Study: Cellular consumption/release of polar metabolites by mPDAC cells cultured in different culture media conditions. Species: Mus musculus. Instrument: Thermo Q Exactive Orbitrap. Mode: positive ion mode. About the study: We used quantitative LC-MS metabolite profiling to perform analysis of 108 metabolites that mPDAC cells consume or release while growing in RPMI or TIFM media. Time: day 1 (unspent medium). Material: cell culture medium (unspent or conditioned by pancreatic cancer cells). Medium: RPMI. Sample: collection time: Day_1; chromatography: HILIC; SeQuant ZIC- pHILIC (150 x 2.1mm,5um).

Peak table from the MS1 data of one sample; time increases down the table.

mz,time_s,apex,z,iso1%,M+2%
244.119,561,1.7e5,-,-,-
80.948,561,1.7e5,-,-,-
139.051,561,1.3e5,-,-,-
449.061,561,1.2e5,-,-,-
278.124,562,5.6e5,-,-,-
162.104,562,5.5e5,-,-,-
184.079,562,4.4e5,-,-,-
156.102,562,3.1e5,-,-,-
156.049,562,2.8e5,-,-,-
77.070,562,2.4e5,-,-,-
123.076,562,1.9e5,-,-,-
553.952,562,1.8e5,-,-,-
234.055,562,1.7e5,-,-,-
252.145,562,1.4e5,-,-,-
310.311,562,1.3e5,-,-,-
82.053,563,6.6e5,-,-,-
164.102,563,4.1e5,-,-,-
488.179,563,3.4e5,-,-,-
121.063,563,3.0e5,-,-,-
259.141,563,2.6e5,-,-,-
268.104,563,2.0e5,-,-,-
170.129,563,1.5e5,-,-,-
185.129,563,1.4e5,-,-,-
188.497,563,1.4e5,-,-,-
256.784,563,1.4e5,-,-,-
198.044,563,1.3e5,-,-,-
204.087,563,1.0e5,-,-,-
315.159,564,2.9e5,-,-,-
248.125,564,2.5e5,-,-,-
573.054,564,1.6e5,-,-,-
138.066,564,1.3e5,-,-,-
150.386,564,1.3e5,-,-,-
81.562,564,1.1e5,-,-,-
76.076,564,1.1e5,-,-,-
102.889,564,9.7e4,-,-,-
638.300,565,3.2e5,-,-,-
159.573,565,3.1e5,-,-,-
181.100,565,2.7e5,-,-,-
111.056,565,1.7e5,-,-,-
85.207,565,1.7e5,-,-,-
